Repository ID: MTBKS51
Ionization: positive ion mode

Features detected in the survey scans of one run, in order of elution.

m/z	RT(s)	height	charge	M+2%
260.870	1077	4.3e1	-	-
408.780	1077	1.2e2	-	-
275.883	1077	9.8e1	-	-
125.960	1077	6.5e1	-	-
102.014	1077	5.3e1	-	-
200.991	1077	4.9e1	-	-
129.952	1077	3.7e1	-	-
169.979	1078	9.5e1	-	-
155.987	1078	6.1e1	-	-
180.989	1078	4.3e1	-	-
183.982	1078	5.7e1	-	-
247.939	1078	5.7e1	-	-
288.878	1078	5.5e1	-	-
125.956	1078	5.0e1	-	-
138.995	1078	4.4e1	-	-
298.883	1078	4.3e1	-	-
117.934	1078	3.3e1	-	-
254.857	1079	1.0e2	-	-
259.884	1079	9.2e1	-	-
131.967	1079	3.9e1	-	-
262.857	1079	4.1e1	-	-
146.975	1079	4.0e1	-	-
192.974	1079	3.9e1	-	-
481.711	1079	3.4e1	-	-
480.711	1080	6.2e1	-	-
142.961	1081	1.3e2	-	-
363.784	1081	1.2e2	-	-
361.784	1081	3.6e1	-	-
139.964	1081	1.4e2	-	-
184.984	1082	6.0e1	-	-
144.981	1082	3.9e1	-	-
247.865	1082	3.7e1	-	-
114.966	1082	1.2e2	-	-
244.863	1083	5.1e1	-	-
260.872	1083	4.4e1	-	-
126.965	1083	4.1e1	-	-
318.790	1085	5.6e1	-	-
145.933	1085	4.9e1	-	-
152.992	1085	3.5e1	-	-
140.995	1086	3.4e1	-	-
304.889	1087	5.6e1	-	-
254.854	1087	5.8e1	-	-
112.960	1089	3.3e1	-	-
139.963	1090	9.9e1	-	-
156.964	1091	3.2e1	-	-
143.957	1091	5.7e1	-	-
259.887	1094	3.9e1	-	-
186.953	1095	8.8e1	-	-
158.001	1095	6.9e1	-	-
263.862	1098	3.5e1	-	-
246.857	1098	9.0e1	1	-
145.927	1100	3.9e1	-	-
287.886	1104	3.5e1	-	-
111.967	1106	3.8e1	-	-
159.966	1106	4.9e1	-	-
142.961	1107	4.9e1	-	-
143.959	1108	5.5e1	-	-
142.957	1108	5.3e1	-	-
182.972	1109	4.0e1	-	-
139.961	1110	4.7e1	-	-
143.957	1113	5.7e1	-	-
145.927	1116	4.7e1	-	-
159.964	1116	3.2e1	-	-
139.964	1117	3.8e1	-	-
145.931	1119	5.4e1	-	-
146.936	1121	4.6e1	-	-
100.933	1126	3.2e1	1	-
143.960	1128	4.7e1	-	-
130.967	1132	3.5e1	-	-
117.934	1136	6.5e1	-	-
145.928	1138	5.1e1	-	-
107.950	1145	3.5e1	-	-
145.932	1145	5.5e1	-	-
146.934	1147	4.7e1	-	-
143.957	1150	4.6e1	-	-
100.931	1153	3.3e1	-	-
128.948	1156	5.7e1	-	-
149.954	1159	4.1e1	-	-
117.931	1159	5.3e1	-	-
143.956	1161	4.6e1	-	-
